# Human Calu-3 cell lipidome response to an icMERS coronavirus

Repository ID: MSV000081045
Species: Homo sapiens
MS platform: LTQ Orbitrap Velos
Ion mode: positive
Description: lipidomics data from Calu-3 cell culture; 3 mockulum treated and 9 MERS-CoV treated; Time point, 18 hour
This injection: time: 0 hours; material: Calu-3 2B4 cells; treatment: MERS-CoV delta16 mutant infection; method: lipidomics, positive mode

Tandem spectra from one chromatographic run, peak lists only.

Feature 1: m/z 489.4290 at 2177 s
```text
	(317.6978,9)
	(369.2109,18)
	(404.0946,17)
	(405.1396,22)
	(415.2253,12)
	(429.3768,12)
	(431.3824,13)
	(432.8072,17)
	(453.4068,9)
	(461.4232,16)
	(463.4512,21)
	(471.3778,100)
	(472.3903,79)
	(480.9836,76)
```

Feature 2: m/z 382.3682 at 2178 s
```text
	(128.9535,81)
	(206.9758,53)
	(232.7641,40)
	(265.9326,35)
	(298.3147,82)
	(310.3052,49)
	(327.0789,100)
	(354.3724,85)
	(364.3576,77)
```

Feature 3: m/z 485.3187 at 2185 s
```text
	(128.9534,2)
	(317.1311,2)
	(373.1931,19)
	(429.2561,100)
	(485.3205,10)
```

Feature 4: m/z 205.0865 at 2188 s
```text
	(83.0264,8)
	(108.9962,5)
	(119.9249,5)
	(131.0727,5)
	(134.9652,53)
	(145.9834,9)
	(149.1337,59)
	(159.0537,6)
	(162.0835,24)
	(163.0587,100)
	(164.0506,29)
	(164.9388,42)
	(177.0784,34)
	(187.0802,57)
```

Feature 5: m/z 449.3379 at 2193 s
```text
	(123.0510,6)
	(151.0781,8)
	(287.3236,4)
	(289.1441,6)
	(333.3026,6)
	(377.3838,5)
	(389.1297,19)
	(391.2108,7)
	(395.9605,4)
	(413.4205,12)
	(419.3466,5)
	(421.3145,6)
	(431.4038,100)
	(433.3138,5)
```

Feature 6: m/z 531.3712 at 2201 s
```text
	(446.0278,15)
	(446.9616,20)
	(471.2985,50)
	(472.9007,26)
	(473.6670,36)
	(475.6635,26)
	(487.1016,18)
	(488.3391,68)
	(495.3721,19)
	(496.5261,27)
	(504.7312,16)
	(512.5470,15)
	(513.4458,100)
	(514.3144,40)
```

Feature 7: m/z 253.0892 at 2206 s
```text
	(137.1457,8)
	(140.8742,8)
	(175.0185,7)
	(177.0458,8)
	(192.9931,27)
	(195.0375,15)
	(196.0766,10)
	(197.1367,7)
	(207.1142,8)
	(211.0044,50)
	(217.1409,20)
	(235.2026,100)
	(236.1475,13)
	(253.0900,13)
```

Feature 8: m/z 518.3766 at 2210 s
```text
	(305.1288,2)
	(361.1930,67)
	(417.2560,100)
	(473.3180,47)
```

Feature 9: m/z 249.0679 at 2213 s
```text
	(157.1589,8)
	(161.1223,36)
	(175.2074,11)
	(176.1332,54)
	(179.0943,8)
	(189.1217,15)
	(193.1148,14)
	(203.0418,17)
	(203.8881,6)
	(206.1923,7)
	(207.1919,15)
	(217.9902,6)
	(221.2050,18)
	(231.2372,100)
```

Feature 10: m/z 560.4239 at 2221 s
```text
	(463.4221,2)
	(473.3982,23)
	(474.8586,2)
	(475.7001,3)
	(499.3611,100)
	(500.3922,13)
	(503.4473,3)
	(515.2360,9)
	(517.4371,91)
	(518.3621,13)
	(525.4312,3)
	(533.1628,4)
	(542.4780,38)
	(543.5588,17)
```

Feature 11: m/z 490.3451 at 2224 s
```text
	(325.3168,6)
	(385.2647,9)
	(403.3622,15)
	(404.0806,8)
	(405.7169,10)
	(413.3329,14)
	(431.4350,18)
	(433.4214,13)
	(435.2184,12)
	(451.0057,7)
	(455.5473,7)
	(473.4003,100)
	(474.3378,15)
	(482.6737,12)
```

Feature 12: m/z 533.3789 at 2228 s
```text
	(363.0100,4)
	(417.2916,5)
	(445.4891,5)
	(449.1479,4)
	(459.4991,16)
	(473.4123,100)
	(474.2979,20)
	(475.4651,18)
	(486.5485,4)
	(505.5392,4)
	(514.8052,5)
	(515.4757,39)
	(516.4036,23)
	(525.0146,15)
```

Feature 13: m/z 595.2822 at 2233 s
```text
	(184.1123,3)
	(239.2991,32)
	(322.0272,19)
	(479.4302,3)
	(496.0702,3)
	(508.4288,3)
	(510.1621,6)
	(511.1735,3)
	(532.7454,3)
	(535.4915,7)
	(537.5799,4)
	(577.0131,18)
	(578.3004,100)
	(586.6373,4)
```

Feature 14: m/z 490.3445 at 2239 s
```text
	(325.2956,10)
	(336.1556,31)
	(354.9210,13)
	(405.0067,25)
	(430.1936,20)
	(431.4081,12)
	(432.4191,30)
	(433.4528,16)
	(434.2553,39)
	(445.6986,12)
	(455.1359,13)
	(472.2928,94)
	(473.3291,100)
	(481.5038,26)
```

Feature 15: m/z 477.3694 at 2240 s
```text
	(151.0471,6)
	(155.0104,6)
	(389.3872,9)
	(404.4851,6)
	(417.3542,8)
	(419.2242,11)
	(420.2023,11)
	(421.3452,17)
	(433.4943,7)
	(442.3482,6)
	(449.5206,6)
	(459.3691,100)
	(460.4119,16)
	(468.9915,16)
```

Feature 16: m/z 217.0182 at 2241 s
```text
	(111.0750,24)
	(121.1171,5)
	(122.9394,6)
	(133.0946,3)
	(137.0900,8)
	(155.0488,63)
	(157.0585,47)
	(157.9135,10)
	(161.1659,6)
	(173.0916,100)
	(175.1035,18)
	(175.9322,3)
	(199.0824,88)
	(200.2104,8)
```

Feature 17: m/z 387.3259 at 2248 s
```text
	(173.1090,8)
	(177.0173,4)
	(201.0205,100)
	(202.0170,9)
	(205.2047,3)
	(219.0667,9)
	(220.2163,3)
	(247.1376,3)
	(255.0733,3)
	(275.2513,5)
	(313.2299,4)
	(329.1714,4)
	(369.3141,13)
	(370.2542,3)
```

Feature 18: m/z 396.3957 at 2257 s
```text
	(221.2721,9)
	(238.1948,7)
	(296.1942,8)
	(309.2395,9)
	(336.3440,16)
	(338.7383,6)
	(350.3405,24)
	(360.3306,10)
	(361.3341,7)
	(364.4478,7)
	(368.4173,12)
	(378.3586,100)
	(379.3561,64)
	(387.6872,10)
```

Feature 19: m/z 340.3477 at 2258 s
```text
	(199.1113,2)
	(213.2045,3)
	(214.1480,2)
	(228.2522,3)
	(242.2749,3)
	(255.2698,2)
	(256.2809,2)
	(269.2835,2)
	(270.3293,3)
	(284.2311,4)
	(304.3808,2)
	(305.2632,50)
	(322.2753,7)
	(323.2877,100)
```

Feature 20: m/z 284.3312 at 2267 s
```text
	(97.1348,9)
	(197.0894,7)
	(199.1339,12)
	(200.2421,7)
	(211.2241,8)
	(225.1578,12)
	(226.2371,8)
	(237.2483,7)
	(241.1949,12)
	(249.2478,26)
	(250.1875,7)
	(266.2632,72)
	(267.2050,100)
	(268.2716,13)
```

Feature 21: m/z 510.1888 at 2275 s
```text
	(95.9568,1)
	(110.1102,2)
	(128.9535,4)
	(150.0753,1)
	(172.7896,1)
	(200.9365,2)
	(237.0797,100)
	(238.0803,34)
	(239.0764,76)
	(287.3224,2)
	(436.3091,2)
```

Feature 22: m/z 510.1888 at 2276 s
```text
	(237.0417,16)
	(238.1427,7)
	(239.0643,14)
	(313.1329,2)
	(410.0984,1)
	(425.2531,1)
	(426.1475,1)
	(460.4863,5)
	(461.1349,100)
	(465.7404,1)
	(474.3051,1)
	(491.5123,7)
	(492.5913,7)
	(493.5013,5)
```

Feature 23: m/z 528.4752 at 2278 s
```text
	(353.2585,24)
	(387.2035,14)
	(441.4469,17)
	(443.3573,23)
	(460.1897,17)
	(465.3234,21)
	(470.4608,28)
	(485.3833,20)
	(492.8875,37)
	(496.8942,19)
	(510.4267,100)
	(511.4377,68)
	(519.4850,17)
	(520.4436,48)
```

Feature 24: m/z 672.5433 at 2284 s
```text
	(138.1600,2)
	(363.3011,3)
	(475.4980,42)
	(476.4385,4)
	(500.5166,4)
	(501.5471,6)
	(518.5328,2)
	(560.4225,100)
	(561.5131,5)
	(574.6404,2)
	(597.5577,5)
	(612.5589,22)
	(613.4758,8)
	(655.5323,2)
```

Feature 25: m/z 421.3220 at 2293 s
```text
	(127.1422,45)
	(128.0900,31)
	(261.2003,20)
	(275.1906,44)
	(276.1788,72)
	(277.1765,89)
	(291.2938,10)
	(294.1890,15)
	(295.2456,35)
	(355.4156,11)
	(376.3263,92)
	(385.3971,18)
	(403.4642,100)
	(412.3481,10)
```

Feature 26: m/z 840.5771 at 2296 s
```text
	(463.4318,10)
	(633.5857,14)
	(641.7624,29)
	(655.7573,62)
	(742.6804,13)
	(753.6603,21)
	(755.8066,20)
	(759.3424,10)
	(780.7209,10)
	(781.6817,26)
	(782.7399,26)
	(806.6541,24)
	(822.6498,100)
	(823.4293,21)
```

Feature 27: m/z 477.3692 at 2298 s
```text
	(162.9691,6)
	(389.3698,5)
	(390.3012,5)
	(392.0234,5)
	(393.0423,5)
	(415.4597,5)
	(417.4397,12)
	(419.4411,14)
	(420.4643,6)
	(436.4690,7)
	(441.4770,6)
	(450.7989,6)
	(459.4257,100)
	(460.4106,31)
```

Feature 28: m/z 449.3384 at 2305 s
```text
	(244.1805,9)
	(263.2469,9)
	(279.1960,6)
	(289.1347,5)
	(291.2923,13)
	(365.3660,7)
	(383.3624,5)
	(389.4035,17)
	(390.4483,6)
	(391.3456,13)
	(413.4944,8)
	(417.3957,11)
	(431.4485,100)
	(432.4665,16)
```

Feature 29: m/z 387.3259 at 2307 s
```text
	(149.0770,3)
	(173.0731,7)
	(195.1592,1)
	(201.1144,100)
	(202.0868,7)
	(219.1074,6)
	(243.1305,2)
	(255.1566,2)
	(257.1568,2)
	(303.0694,2)
	(313.3862,2)
	(317.3469,1)
	(369.3469,21)
	(370.3220,6)
```

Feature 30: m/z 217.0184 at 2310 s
```text
	(101.0938,2)
	(111.0781,12)
	(114.0043,2)
	(115.0987,20)
	(129.9592,3)
	(133.1132,8)
	(143.1740,3)
	(155.1278,84)
	(157.1633,55)
	(158.0208,10)
	(173.0803,100)
	(175.1425,9)
	(175.9655,14)
	(199.0869,73)
```

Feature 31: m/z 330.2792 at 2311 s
```text
	(137.1464,11)
	(148.0113,14)
	(209.1766,21)
	(219.0562,15)
	(245.0094,19)
	(253.0667,46)
	(253.9479,25)
	(254.9727,43)
	(270.1970,92)
	(275.2728,18)
	(283.2600,13)
	(312.1415,39)
	(313.0956,100)
	(314.1274,12)
```

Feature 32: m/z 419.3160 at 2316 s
```text
	(71.0151,9)
	(85.0049,24)
	(99.0178,2)
	(112.9935,6)
	(127.0047,77)
	(141.0188,8)
	(148.9093,10)
	(261.1662,11)
	(275.0467,100)
	(279.0897,3)
	(289.0829,11)
	(293.1053,35)
	(307.1646,3)
	(401.3968,3)
```

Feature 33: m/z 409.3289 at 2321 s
```text
	(109.0872,6)
	(123.1056,9)
	(151.0431,11)
	(157.0605,7)
	(205.1439,6)
	(297.1547,5)
	(325.2999,8)
	(343.3683,7)
	(349.2747,14)
	(350.2905,10)
	(353.4384,6)
	(373.4250,10)
	(391.3866,100)
	(392.4128,11)
```

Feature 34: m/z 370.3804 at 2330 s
```text
	(95.0856,5)
	(97.1014,4)
	(106.0861,4)
	(109.1014,4)
	(116.9680,11)
	(128.9537,8)
	(195.0363,100)
	(268.9513,6)
	(300.3289,4)
	(310.9969,8)
	(314.3121,6)
	(329.0086,8)
	(352.3582,99)
	(353.0427,5)
```

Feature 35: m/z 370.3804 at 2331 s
```text
	(195.1197,2)
	(203.1726,2)
	(247.1687,2)
	(284.8409,2)
	(289.0826,2)
	(297.3003,2)
	(311.1501,4)
	(325.4042,2)
	(328.9192,11)
	(335.2811,2)
	(352.3969,100)
	(353.3686,16)
	(355.1666,3)
	(370.3801,28)
```

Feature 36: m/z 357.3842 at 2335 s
```text
	(161.0873,24)
	(175.1190,43)
	(180.9881,37)
	(217.2253,26)
	(269.0210,44)
	(273.0150,38)
	(297.0503,49)
	(298.1790,33)
	(301.3067,85)
	(302.1621,36)
	(315.2786,47)
	(339.2143,100)
	(340.1347,49)
	(341.1041,43)
```

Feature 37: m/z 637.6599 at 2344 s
```text
	(312.3235,17)
	(313.1607,1)
	(326.3317,100)
	(355.3484,2)
	(439.2220,1)
	(494.1096,2)
	(549.4620,2)
	(578.9487,2)
	(579.6415,3)
	(581.4094,14)
	(582.3815,4)
	(619.5306,5)
	(620.5529,4)
	(629.2753,3)
```

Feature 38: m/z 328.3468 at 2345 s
```text
	(174.9231,31)
	(176.9124,8)
	(209.1104,10)
	(251.0318,52)
	(251.8825,29)
	(252.9221,100)
	(255.0891,14)
	(268.2314,15)
	(269.1827,15)
	(283.1568,8)
	(298.3494,45)
	(310.2746,59)
	(311.1239,52)
	(312.2432,20)
```

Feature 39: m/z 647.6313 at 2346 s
```text
	(184.1530,28)
	(269.2353,8)
	(334.3931,66)
	(335.3110,100)
	(336.4108,51)
	(361.2932,21)
	(429.4181,8)
	(535.3911,10)
	(583.1642,12)
	(588.5911,11)
	(591.5042,14)
	(603.5046,8)
	(629.7601,35)
	(630.6203,21)
```

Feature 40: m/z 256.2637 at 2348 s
```text
	(82.0377,6)
	(111.0734,6)
	(116.0742,6)
	(175.1657,8)
	(180.9694,4)
	(195.1736,10)
	(196.1364,12)
	(198.2133,6)
	(219.0865,5)
	(220.1908,11)
	(228.2501,8)
	(238.1947,77)
	(239.1191,100)
	(240.2107,10)
```

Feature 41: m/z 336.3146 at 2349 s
```text
	(159.0363,24)
	(238.1345,12)
	(251.0915,15)
	(252.0296,22)
	(254.1921,8)
	(276.1827,9)
	(277.1552,11)
	(280.3424,45)
	(293.1744,24)
	(294.2747,20)
	(296.8752,16)
	(318.3636,100)
	(319.3490,84)
	(320.0565,9)
```

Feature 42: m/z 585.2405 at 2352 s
```text
	(211.1220,25)
	(211.8808,1)
	(340.0115,18)
	(527.5913,1)
	(566.7443,5)
	(568.1608,100)
```

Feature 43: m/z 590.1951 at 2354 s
```text
	(182.8403,5)
	(247.0793,7)
	(291.2681,9)
	(314.0721,7)
	(441.4808,5)
	(462.1682,6)
	(505.3202,12)
	(529.7192,10)
	(530.5089,14)
	(544.3363,5)
	(571.8342,26)
	(572.5131,27)
	(573.4264,100)
	(581.5019,6)
```

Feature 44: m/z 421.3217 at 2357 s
```text
	(85.0810,15)
	(127.1034,57)
	(128.0966,38)
	(148.9962,19)
	(151.1138,13)
	(275.1238,46)
	(276.1516,66)
	(277.0963,89)
	(294.1651,24)
	(295.1777,24)
	(361.3780,22)
	(376.3242,53)
	(403.3629,100)
	(404.4610,18)
```

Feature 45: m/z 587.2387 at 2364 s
```text
	(211.1172,14)
	(212.2269,5)
	(213.2350,8)
	(340.1093,2)
	(341.1577,3)
	(342.1393,5)
	(502.2665,5)
	(527.3859,3)
	(529.3737,3)
	(568.1918,5)
	(568.8698,5)
	(570.0979,100)
	(570.8128,3)
	(578.9152,3)
```

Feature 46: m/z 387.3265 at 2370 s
```text
	(135.0801,1)
	(173.0450,8)
	(201.0873,100)
	(202.0509,6)
	(219.0919,12)
	(243.2685,1)
	(285.2249,1)
	(303.0904,1)
	(329.1094,1)
	(331.1854,4)
	(369.3089,9)
	(370.3272,4)
```

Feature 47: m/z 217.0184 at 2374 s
```text
	(111.0026,19)
	(119.0838,6)
	(129.0692,11)
	(130.0072,8)
	(137.1503,2)
	(155.0110,56)
	(157.0439,49)
	(157.9332,10)
	(158.9964,3)
	(161.1592,6)
	(173.1279,87)
	(175.1070,13)
	(199.1162,100)
	(200.0709,5)
```

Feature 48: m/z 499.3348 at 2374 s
```text
	(164.9209,1)
	(387.2088,14)
	(443.2717,100)
	(499.3341,15)
```

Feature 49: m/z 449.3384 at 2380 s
```text
	(141.1399,9)
	(183.0387,6)
	(350.3815,6)
	(351.3530,6)
	(363.2865,7)
	(365.1959,9)
	(387.0209,5)
	(389.3139,13)
	(390.1798,8)
	(391.3720,23)
	(413.4134,10)
	(431.3730,100)
	(433.0970,8)
	(440.9410,6)
```

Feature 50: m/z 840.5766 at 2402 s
```text
	(437.3164,5)
	(438.2601,5)
	(509.2514,9)
	(510.3557,12)
	(511.2994,4)
	(655.6748,10)
	(700.3922,5)
	(753.6927,4)
	(755.6409,5)
	(781.5864,5)
	(782.6681,6)
	(806.6903,8)
	(822.6100,16)
	(840.5698,100)
```

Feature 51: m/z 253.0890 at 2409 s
```text
	(59.0453,16)
	(95.1005,13)
	(128.9961,10)
	(138.1351,15)
	(151.1282,11)
	(165.0360,21)
	(169.0326,26)
	(175.0595,17)
	(193.0586,85)
	(195.1207,55)
	(196.1866,14)
	(207.1722,17)
	(211.0276,100)
	(217.2372,31)
```

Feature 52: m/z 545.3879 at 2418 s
```text
	(165.1734,11)
	(177.0937,13)
	(193.1992,13)
	(210.8172,11)
	(239.2296,10)
	(351.3013,14)
	(359.2581,10)
	(420.1255,10)
	(460.1016,21)
	(461.1927,14)
	(486.4767,20)
	(500.4334,22)
	(527.5720,100)
	(528.4615,28)
```

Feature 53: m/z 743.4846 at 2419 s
```text
	(120.9661,78)
	(184.0733,14)
	(195.0031,11)
	(285.2427,61)
	(311.2585,100)
	(313.2738,95)
	(328.7820,5)
	(333.2399,10)
	(339.2893,59)
	(361.2694,7)
	(405.2013,44)
	(431.2173,71)
	(433.2331,74)
	(459.2477,46)
```

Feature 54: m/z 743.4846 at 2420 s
```text
	(311.3030,3)
	(333.3502,6)
	(339.3140,3)
	(405.2258,30)
	(431.2457,100)
	(433.2496,82)
	(459.2889,48)
	(507.5522,2)
	(645.6097,4)
	(683.8510,3)
	(684.6773,5)
	(691.7502,2)
	(725.5650,13)
	(726.5663,2)
```

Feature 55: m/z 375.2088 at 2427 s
```text
	(149.0321,1)
	(189.0601,1)
	(207.2231,2)
	(263.0977,4)
	(293.3341,1)
	(315.1349,2)
	(317.1410,1)
	(318.3453,1)
	(319.1461,100)
	(320.1037,13)
	(329.3543,1)
	(330.3684,1)
	(357.3397,7)
	(358.2844,2)
```

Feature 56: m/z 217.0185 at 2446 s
```text
	(111.1395,4)
	(115.0893,4)
	(128.8629,6)
	(130.0804,5)
	(133.0431,8)
	(155.0297,100)
	(157.1726,43)
	(158.1779,10)
	(159.0056,4)
	(161.1271,11)
	(173.0115,83)
	(175.1449,22)
	(199.1559,55)
	(200.1010,6)
```

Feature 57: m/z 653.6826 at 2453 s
```text
	(323.0810,8)
	(327.3322,100)
	(328.2842,50)
	(369.2981,7)
	(397.0748,8)
	(479.3802,6)
	(548.4610,8)
	(567.5385,12)
	(591.4218,11)
	(595.4501,10)
	(609.2834,6)
	(635.5732,32)
	(636.4814,16)
	(645.1126,13)
```

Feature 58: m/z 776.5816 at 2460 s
```text
	(184.0199,100)
	(392.3375,2)
	(577.5791,11)
	(591.6440,22)
	(610.4885,5)
	(614.5893,3)
	(617.5663,3)
	(635.6608,3)
	(715.7119,2)
	(717.3253,3)
	(733.6345,5)
	(742.4305,3)
	(758.6229,57)
	(759.5558,7)
```

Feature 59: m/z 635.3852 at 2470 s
```text
	(121.1200,3)
	(147.9077,4)
	(287.0897,3)
	(287.3153,3)
	(345.1256,17)
	(365.1956,3)
	(398.9035,4)
	(401.1878,100)
	(406.4222,3)
	(429.2191,9)
	(457.2512,89)
	(523.2606,20)
	(579.3240,24)
	(597.3324,3)
```

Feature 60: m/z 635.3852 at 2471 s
```text
	(401.1353,5)
	(441.4994,3)
	(457.2258,24)
	(513.3457,10)
	(523.3833,6)
	(550.3163,2)
	(575.4940,5)
	(579.3467,100)
	(591.2228,5)
	(599.5869,2)
	(616.2231,2)
	(617.4165,8)
	(618.5250,6)
	(627.0170,3)
```

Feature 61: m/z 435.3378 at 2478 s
```text
	(85.0630,42)
	(127.0679,28)
	(128.0977,31)
	(141.1423,43)
	(142.1034,29)
	(276.0524,33)
	(277.1369,46)
	(289.2207,29)
	(291.3019,19)
	(295.2519,29)
	(322.9872,36)
	(377.3959,31)
	(417.4112,100)
	(418.3899,31)
```

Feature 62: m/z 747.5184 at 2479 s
```text
	(113.9301,2)
	(116.9584,2)
	(170.2162,2)
	(184.0737,100)
	(185.0773,12)
	(271.0101,3)
	(274.9688,2)
	(349.6675,2)
	(409.2592,2)
	(463.2178,5)
	(605.9866,3)
	(669.7911,3)
	(719.1915,2)
```

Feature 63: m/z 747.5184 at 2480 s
```text
	(183.9680,100)
	(242.1163,12)
	(311.2068,11)
	(364.3026,21)
	(365.3707,16)
	(384.0765,13)
	(465.4062,14)
	(548.4877,12)
	(606.5989,13)
	(645.5784,11)
	(649.5487,31)
	(687.5978,20)
	(704.4753,11)
	(729.7061,29)
```

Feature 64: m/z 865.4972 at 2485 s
```text
	(463.2590,50)
	(464.2989,7)
	(481.3257,3)
	(509.2273,100)
	(510.2170,18)
	(527.2457,5)
	(528.2422,1)
	(561.3321,2)
	(806.4587,2)
	(847.5473,10)
	(848.5801,3)
```

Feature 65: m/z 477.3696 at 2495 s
```text
	(205.1380,7)
	(301.3349,7)
	(337.0612,8)
	(393.1836,7)
	(403.0392,8)
	(417.4478,18)
	(418.4954,8)
	(419.4598,15)
	(431.4685,8)
	(441.3687,9)
	(443.2915,8)
	(459.4920,100)
	(460.4433,30)
	(461.2879,8)
```

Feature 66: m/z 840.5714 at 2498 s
```text
	(437.2567,10)
	(463.3742,14)
	(485.3566,18)
	(509.3098,10)
	(633.7759,14)
	(641.8009,12)
	(655.7607,41)
	(755.7136,11)
	(780.9752,11)
	(781.6754,24)
	(782.7515,31)
	(804.7319,10)
	(822.6823,100)
	(823.5054,10)
```

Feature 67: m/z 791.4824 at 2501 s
```text
	(435.2690,51)
	(436.2656,13)
	(437.1638,4)
	(453.2661,10)
	(461.2812,5)
	(463.2579,58)
	(464.2492,16)
	(481.4148,7)
	(592.6901,4)
	(605.6851,14)
	(606.6482,100)
	(650.7832,3)
	(773.7209,6)
	(774.6597,3)
```

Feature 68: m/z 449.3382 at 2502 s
```text
	(92.0676,73)
	(101.0780,74)
	(101.0821,75)
	(121.9774,81)
	(136.9250,97)
	(156.2059,95)
	(190.0262,84)
	(258.9299,78)
	(311.2181,94)
	(351.7683,84)
	(423.8850,100)
```

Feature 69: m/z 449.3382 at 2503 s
```text
	(137.0326,7)
	(179.2262,6)
	(309.3799,6)
	(351.3725,6)
	(383.7707,5)
	(387.4265,9)
	(389.3651,17)
	(390.2163,5)
	(391.3850,14)
	(392.4684,5)
	(393.4590,13)
	(431.3927,100)
	(432.4162,29)
	(433.2658,6)
```

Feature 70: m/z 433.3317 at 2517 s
```text
	(83.0541,2)
	(85.0452,48)
	(99.0334,21)
	(127.0039,74)
	(141.0147,87)
	(148.9373,6)
	(166.9760,2)
	(273.7264,2)
	(275.0786,83)
	(289.0769,100)
	(293.1515,36)
	(307.2180,33)
	(320.9747,3)
	(415.4703,4)
```

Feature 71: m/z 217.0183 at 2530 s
```text
	(99.0084,5)
	(111.0844,10)
	(115.1533,9)
	(129.0326,6)
	(130.0395,12)
	(147.0782,8)
	(155.0787,46)
	(157.1162,67)
	(159.0470,12)
	(173.1019,79)
	(175.1136,9)
	(176.1090,4)
	(189.1046,19)
	(199.0993,100)
```

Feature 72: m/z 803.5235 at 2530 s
```text
	(93.0692,10)
	(95.0853,11)
	(97.1005,8)
	(122.0944,7)
	(143.0875,8)
	(144.8874,8)
	(184.0734,100)
	(199.1438,9)
	(218.0928,8)
	(221.2729,7)
	(293.2262,14)
	(311.2374,20)
	(339.2892,67)
	(385.2708,8)
```

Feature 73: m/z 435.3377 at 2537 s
```text
	(85.0942,36)
	(86.0935,28)
	(127.1198,48)
	(128.0533,50)
	(141.0304,73)
	(142.0552,68)
	(276.0863,73)
	(277.0798,61)
	(290.1329,82)
	(291.1050,96)
	(322.8668,23)
	(324.9775,21)
	(377.4627,25)
	(417.4410,100)
```

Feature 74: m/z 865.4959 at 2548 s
```text
	(463.2142,36)
	(464.2397,5)
	(509.2183,100)
	(510.2537,8)
	(527.2118,2)
	(561.3474,1)
	(791.6672,2)
	(806.4354,2)
	(807.5858,1)
	(831.5607,3)
	(846.9171,2)
	(847.5879,14)
	(848.6310,1)
	(865.4835,77)
```

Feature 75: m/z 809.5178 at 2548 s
```text
	(141.8460,6)
	(146.9817,12)
	(167.9785,7)
	(184.0736,100)
	(185.0764,7)
	(204.0372,5)
	(204.0981,7)
	(207.0117,6)
	(495.9237,6)
	(603.3055,6)
```

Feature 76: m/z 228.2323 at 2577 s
```text
	(108.0144,8)
	(128.1625,22)
	(152.1574,15)
	(168.1459,19)
	(181.0736,7)
	(182.0327,8)
	(187.0439,15)
	(192.2318,22)
	(193.1245,25)
	(198.1319,14)
	(200.2394,14)
	(210.2561,100)
	(211.2018,48)
	(219.2466,8)
```

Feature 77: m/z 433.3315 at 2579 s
```text
	(85.0577,40)
	(99.0347,19)
	(127.0236,66)
	(141.0391,77)
	(148.9303,13)
	(275.0876,99)
	(287.3587,3)
	(289.0774,100)
	(293.1437,29)
	(307.1705,25)
	(320.9862,2)
	(322.9183,4)
	(415.3600,3)
	(416.2837,1)
```

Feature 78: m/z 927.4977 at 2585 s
```text
	(269.1150,3)
	(286.9650,100)
	(288.0814,4)
	(599.3126,2)
	(663.6338,11)
	(666.7574,2)
	(667.6332,3)
	(671.2684,6)
	(685.7077,3)
	(702.1350,2)
	(839.5164,2)
	(842.6632,17)
	(867.5688,2)
	(909.6297,6)
```

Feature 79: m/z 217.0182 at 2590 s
```text
	(107.1415,5)
	(110.9269,18)
	(128.9774,7)
	(130.1305,5)
	(133.0530,4)
	(147.0808,5)
	(155.0805,56)
	(157.1117,54)
	(161.0521,15)
	(171.1223,6)
	(173.0734,59)
	(175.0848,14)
	(199.0504,100)
	(199.7965,9)
```

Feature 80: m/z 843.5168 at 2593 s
```text
	(120.9662,9)
	(176.9899,3)
	(184.0741,9)
	(195.0034,6)
	(212.0636,3)
	(339.2893,33)
	(385.2737,19)
	(407.2565,18)
	(441.2400,10)
	(459.2484,100)
	(487.2225,6)
	(505.2331,65)
	(675.3455,5)
	(843.5089,50)
```

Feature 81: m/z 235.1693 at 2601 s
```text
	(123.0991,5)
	(137.1251,9)
	(148.0452,5)
	(163.8490,8)
	(175.1508,15)
	(177.1743,9)
	(179.2198,70)
	(191.1007,14)
	(193.0071,63)
	(194.0277,9)
	(199.1745,10)
	(207.1634,8)
	(217.2309,100)
	(218.0638,6)
```

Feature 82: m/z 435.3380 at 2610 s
```text
	(127.1425,39)
	(128.1599,18)
	(141.0159,45)
	(142.1563,46)
	(275.2157,27)
	(276.1245,55)
	(277.2159,45)
	(289.2142,22)
	(290.1848,35)
	(291.1413,59)
	(323.0264,35)
	(377.4566,36)
	(417.4619,100)
	(418.4540,17)
```

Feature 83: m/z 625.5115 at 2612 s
```text
	(280.3326,25)
	(313.3178,30)
	(314.2183,56)
	(315.2677,29)
	(339.2892,46)
	(341.1860,32)
	(369.2854,47)
	(386.2019,41)
	(551.4201,35)
	(565.3571,47)
	(569.4350,100)
	(605.5439,25)
	(607.4279,85)
	(608.6844,59)
```

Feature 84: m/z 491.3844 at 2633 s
```text
	(154.8775,17)
	(239.2148,7)
	(270.2015,7)
	(365.3967,6)
	(389.3389,8)
	(391.1241,9)
	(407.2759,7)
	(419.7048,7)
	(431.4403,15)
	(446.3041,18)
	(473.3546,100)
	(474.3306,14)
	(482.8926,10)
	(491.3890,63)
```

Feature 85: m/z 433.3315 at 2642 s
```text
	(85.0644,27)
	(99.0370,13)
	(127.0563,42)
	(141.0628,56)
	(148.9803,29)
	(273.0505,2)
	(275.0898,100)
	(287.7486,2)
	(289.1081,87)
	(293.1646,13)
	(307.2035,14)
	(321.0061,4)
	(322.9463,2)
	(415.4866,3)
```

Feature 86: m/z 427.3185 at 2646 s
```text
	(128.9078,14)
	(185.1143,24)
	(203.2224,9)
	(205.1663,7)
	(217.1610,13)
	(269.2066,100)
	(287.2879,30)
	(297.2254,11)
	(315.2452,17)
	(365.3665,7)
	(367.3694,9)
	(371.3873,12)
	(409.3701,45)
	(410.1618,7)
```

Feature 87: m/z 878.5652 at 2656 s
```text
	(269.0911,8)
	(286.9847,100)
	(512.2706,7)
	(577.6945,8)
	(579.5989,8)
	(600.7234,5)
	(601.4568,6)
	(605.5872,6)
	(818.4484,8)
	(819.8138,21)
	(820.5361,5)
	(860.1808,9)
	(860.9103,7)
	(861.8318,6)
```

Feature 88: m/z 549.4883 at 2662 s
```text
	(135.0131,5)
	(211.0829,9)
	(219.2016,4)
	(237.1411,10)
	(265.1572,23)
	(313.3217,20)
	(321.2830,9)
	(475.5802,5)
	(493.3170,22)
	(531.4215,20)
	(532.4799,4)
	(540.6613,4)
	(541.3795,5)
	(549.4958,100)
```

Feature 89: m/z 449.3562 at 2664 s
```text
	(85.0996,31)
	(85.9917,11)
	(99.0973,16)
	(141.0349,68)
	(142.0315,52)
	(289.1112,18)
	(290.1734,40)
	(291.1379,26)
	(307.1656,17)
	(308.1384,60)
	(309.1510,100)
	(389.2353,7)
	(391.4215,10)
	(431.3465,61)
```

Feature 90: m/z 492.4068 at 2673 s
```text
	(419.4611,2)
	(433.4746,4)
	(447.3615,15)
	(448.3293,100)
	(451.3496,1)
	(475.4000,14)
	(476.5037,3)
```

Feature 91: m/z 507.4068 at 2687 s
```text
	(111.0292,6)
	(123.1026,5)
	(328.3755,6)
	(329.3776,9)
	(397.3770,7)
	(417.4190,5)
	(445.4628,7)
	(447.3680,20)
	(448.3254,5)
	(449.3781,6)
	(451.3730,5)
	(471.5666,16)
	(489.4875,100)
	(490.4592,12)
```
